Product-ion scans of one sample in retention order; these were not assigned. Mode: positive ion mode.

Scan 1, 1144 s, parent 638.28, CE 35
629.24:4
620.46:6
603.68:5
602.16:3
574.36:3
550.00:1
548.28:2
540.29:9
522.51:4
521.39:6
508.36:8
507.09:41
497.59:3
476.24:4
438.26:2
424.66:4
345.07:86
344.14:19
327.08:2
325.28:8
288.76:4
182.98:100

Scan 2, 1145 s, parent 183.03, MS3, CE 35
165.01:100
146.96:89
145.69:2
128.84:17
110.94:3
68.89:5

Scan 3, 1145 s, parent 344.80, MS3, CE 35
212.12:100

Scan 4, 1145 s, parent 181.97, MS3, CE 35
165.00:100
136.07:12

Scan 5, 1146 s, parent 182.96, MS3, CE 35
178.90:56
164.97:100
147.08:86

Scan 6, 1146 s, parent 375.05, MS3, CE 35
366.15:16
343.39:88
342.78:100
336.92:33
324.36:44
322.06:22
321.06:10
290.61:12
283.28:8
245.07:11
213.32:50
198.89:29
147.14:13

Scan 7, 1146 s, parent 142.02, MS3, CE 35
123.74:1
113.92:100
96.05:9
69.89:84

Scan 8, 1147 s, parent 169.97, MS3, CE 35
141.99:100
124.13:24
113.97:15

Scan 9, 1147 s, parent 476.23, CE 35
469.20:1
467.08:3
440.17:1
432.78:1
405.88:1
361.38:1
344.84:27
343.30:1
183.02:100
165.01:9
146.87:9

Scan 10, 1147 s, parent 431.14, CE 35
425.12:4
422.85:13
415.83:3
412.19:2
410.13:7
400.28:5
390.08:3
385.79:3
385.16:4
379.71:4
375.48:3
374.88:57
370.48:33
356.50:5
302.03:6
262.85:2
247.53:2
227.99:6
226.84:3
205.10:2
175.15:5
137.02:100

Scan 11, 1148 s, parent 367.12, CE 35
360.72:3
348.69:1
345.38:1
330.88:1
285.87:1
252.28:2
227.23:1
205.11:100

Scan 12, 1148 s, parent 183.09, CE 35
166.02:20
164.93:100
146.92:51
141.85:4
137.06:3
128.97:9
110.88:1

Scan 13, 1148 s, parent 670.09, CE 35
652.19:100
633.98:11
615.20:11
600.53:50
572.08:46
571.33:26
519.15:91
518.24:43
506.84:9
501.22:66
500.59:82
489.86:10
483.11:11
421.06:92
420.04:12
407.03:9
405.02:9
402.87:24
346.04:50
325.09:56
323.95:66
307.03:21

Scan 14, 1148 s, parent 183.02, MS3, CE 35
164.94:100
146.84:98
128.84:4

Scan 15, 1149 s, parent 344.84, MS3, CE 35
183.03:61
146.76:100

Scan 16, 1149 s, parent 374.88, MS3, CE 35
366.22:100
342.27:12
273.70:4

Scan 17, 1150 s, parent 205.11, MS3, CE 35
105.39:100

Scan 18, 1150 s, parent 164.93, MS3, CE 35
146.92:100
128.85:17
116.95:1
110.74:2
82.83:1
81.03:1
68.77:1
56.84:1

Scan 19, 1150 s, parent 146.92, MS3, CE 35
128.94:66
110.88:8
103.13:3
86.96:6
82.81:3
68.89:100

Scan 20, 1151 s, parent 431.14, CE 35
422.81:2
413.37:1
374.91:2
364.92:3
362.20:1
299.03:1
136.95:100

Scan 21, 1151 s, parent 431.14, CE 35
423.51:10
422.65:13
414.40:14
413.22:7
399.38:6
386.12:3
374.85:18
366.43:4
365.23:9
364.62:4
357.13:3
352.32:5
339.22:10
331.40:5
329.04:3
285.18:8
276.33:4
258.12:3
244.20:3
226.32:3
138.02:50
136.99:100

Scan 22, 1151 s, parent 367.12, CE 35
361.63:2
360.83:3
277.24:1
229.09:1
206.03:2
205.07:100

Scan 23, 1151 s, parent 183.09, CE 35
165.99:13
164.97:100
146.89:60
141.81:3
137.07:2
128.87:11

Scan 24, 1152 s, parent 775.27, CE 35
771.32:79
758.35:66
757.49:14
756.68:29
738.87:14
731.23:24
712.46:14
711.64:50
700.47:25
633.71:83
621.44:17
612.62:100
593.44:18
549.39:75
430.83:8
385.24:15
356.21:12

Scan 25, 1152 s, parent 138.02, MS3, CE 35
110.92:100

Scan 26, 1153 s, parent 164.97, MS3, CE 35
146.94:100
144.80:1
128.93:30
69.05:1

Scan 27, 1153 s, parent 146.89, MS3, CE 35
128.95:44
103.07:7
82.92:24
68.88:100

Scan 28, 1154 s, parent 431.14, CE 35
422.88:28
421.18:10
418.35:6
414.50:8
413.80:20
411.67:10
388.05:12
375.39:21
374.76:24
365.07:39
357.24:22
331.42:5
330.49:8
328.96:6
324.18:5
247.22:5
244.26:12
227.21:14
226.27:19
220.05:4
138.07:53
136.97:100

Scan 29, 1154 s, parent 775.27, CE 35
761.72:6
758.41:33
757.71:11
756.12:53
739.11:26
728.45:39
725.21:84
712.37:100
639.25:33
267.55:25

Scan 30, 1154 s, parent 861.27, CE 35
798.38:12
763.70:23
745.57:23
733.02:12
724.99:25
713.73:18
677.35:16
617.70:14
518.28:3
505.97:4
504.39:29
431.12:100
269.09:25

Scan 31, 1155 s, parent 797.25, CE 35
751.00:2
735.17:2
453.18:26
367.25:100
266.01:4

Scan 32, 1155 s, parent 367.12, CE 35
358.23:2
349.23:2
271.04:1
237.40:1
205.00:100
185.23:1
156.03:2

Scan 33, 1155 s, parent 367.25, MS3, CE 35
205.04:100

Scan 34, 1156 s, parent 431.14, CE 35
422.88:2
420.59:6
413.50:7
411.05:2
400.31:2
396.56:1
395.26:2
394.34:2
387.46:2
374.96:12
339.34:3
325.35:1
317.30:1
314.17:2
300.04:2
284.99:2
241.40:2
232.94:1
231.20:2
226.14:1
138.03:40
136.95:100

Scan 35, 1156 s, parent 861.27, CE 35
843.35:25
842.61:3
748.76:4
725.22:30
688.68:13
643.31:3
628.05:19
617.49:5
557.50:3
541.35:7
431.03:100
411.00:8
367.04:3
332.61:10

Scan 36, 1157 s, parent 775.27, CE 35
758.46:98
728.85:30
727.89:33
712.50:100
705.59:24
703.21:21
702.50:24
677.32:86
676.54:26
624.95:30
613.56:34
589.03:18
571.34:23
530.89:32
496.72:64
478.64:26
445.37:23
437.58:21
430.98:60
428.27:14
377.31:30
371.00:49

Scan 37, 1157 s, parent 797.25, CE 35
677.53:2
672.01:11
668.34:2
653.10:3
615.33:5
586.64:3
453.19:35
377.92:3
367.26:100
273.11:4

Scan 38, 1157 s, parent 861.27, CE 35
725.40:41
690.80:100
432.09:28
431.16:50

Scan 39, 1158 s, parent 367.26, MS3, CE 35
204.99:100

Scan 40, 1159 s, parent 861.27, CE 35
798.03:5
779.96:9
737.95:30
714.35:8
678.80:29
600.52:18
529.01:21
430.99:100

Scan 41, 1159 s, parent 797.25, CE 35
771.41:2
764.50:2
552.36:1
453.26:23
367.16:100

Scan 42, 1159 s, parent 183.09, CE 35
165.95:4
164.91:100
146.86:47
141.87:3
128.98:11
110.90:1

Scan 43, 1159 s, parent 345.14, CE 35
340.87:11
337.20:5
335.73:16
333.32:21
329.59:29
327.13:13
300.04:53
227.26:15
214.03:15
182.93:100
149.79:9
128.94:4

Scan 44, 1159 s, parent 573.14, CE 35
555.25:16
554.20:4
527.67:3
474.28:2
471.97:7
462.14:100
457.45:4
455.19:5
452.93:6
444.22:42
438.14:22
420.02:5
367.95:5
348.26:12
345.17:3
330.09:3
324.17:3
316.48:3
309.22:10
244.06:25
226.08:10
208.20:6

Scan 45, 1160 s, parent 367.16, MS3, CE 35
331.23:29
205.16:100

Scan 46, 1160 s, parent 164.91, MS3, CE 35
146.99:100
146.36:7
137.09:1
128.96:25
86.79:2
83.04:1
68.95:2

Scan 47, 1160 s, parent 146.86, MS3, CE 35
129.04:30
110.66:11
86.82:12
69.00:100

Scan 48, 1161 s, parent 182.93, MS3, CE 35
164.89:60
146.82:100
128.65:26

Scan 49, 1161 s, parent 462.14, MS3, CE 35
444.57:89
443.93:100
348.19:37

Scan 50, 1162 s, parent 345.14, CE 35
336.42:74
328.39:12
327.36:14
309.44:18
287.66:20
214.30:3
183.01:100
164.88:10
162.96:5
146.89:7
127.37:8

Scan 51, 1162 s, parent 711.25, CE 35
691.96:11
657.23:9
494.96:26
367.29:100

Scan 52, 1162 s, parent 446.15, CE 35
437.09:3
428.29:4
427.39:4
409.21:1
404.98:1
400.18:1
387.89:3
374.64:1
364.43:2
357.29:1
348.24:1
338.98:2
331.14:2
330.37:2
298.19:1
273.24:2
225.95:2
152.04:100
134.80:5

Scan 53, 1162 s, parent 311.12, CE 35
304.49:13
301.69:1
299.84:2
294.20:45
293.12:35
283.25:1
276.05:86
270.55:6
265.18:11
260.16:2
247.74:7
212.29:1
182.20:7
164.38:2
147.96:42
135.98:100
129.99:5
95.13:1
91.15:2

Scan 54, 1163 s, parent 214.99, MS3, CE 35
198.10:100
196.86:89
187.03:78
173.04:34
168.97:11
154.72:3

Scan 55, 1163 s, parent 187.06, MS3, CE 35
170.02:8
168.93:100
151.84:4
142.08:27
126.95:42
72.03:11

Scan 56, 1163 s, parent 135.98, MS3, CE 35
119.07:100
91.26:6

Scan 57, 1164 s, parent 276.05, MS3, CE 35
258.02:5
248.10:5
234.35:1
146.96:100
119.05:6

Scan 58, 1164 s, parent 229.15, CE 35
211.03:4
201.24:1
183.01:5
170.01:19
142.06:100
125.98:3
123.95:7
113.77:3
69.99:8

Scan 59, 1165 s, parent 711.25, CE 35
693.38:2
691.36:2
680.52:2
674.93:3
661.75:3
657.94:3
639.13:2
613.37:2
612.48:3
583.39:4
559.10:2
531.36:3
435.38:2
373.80:2
367.22:100
317.16:2

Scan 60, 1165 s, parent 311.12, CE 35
302.17:3
299.07:2
294.10:100
293.11:61
285.35:2
276.06:95
269.92:2
266.44:1
265.16:22
253.08:1
249.25:3
248.10:6
227.17:1
219.78:2
182.08:11
147.95:45
146.75:3
136.00:85
129.97:6
118.81:3
101.94:3
91.15:2

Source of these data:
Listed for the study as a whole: food metagenome, blank sample
Acquired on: LTQ-FT (Thermo Fisher Scientific)
This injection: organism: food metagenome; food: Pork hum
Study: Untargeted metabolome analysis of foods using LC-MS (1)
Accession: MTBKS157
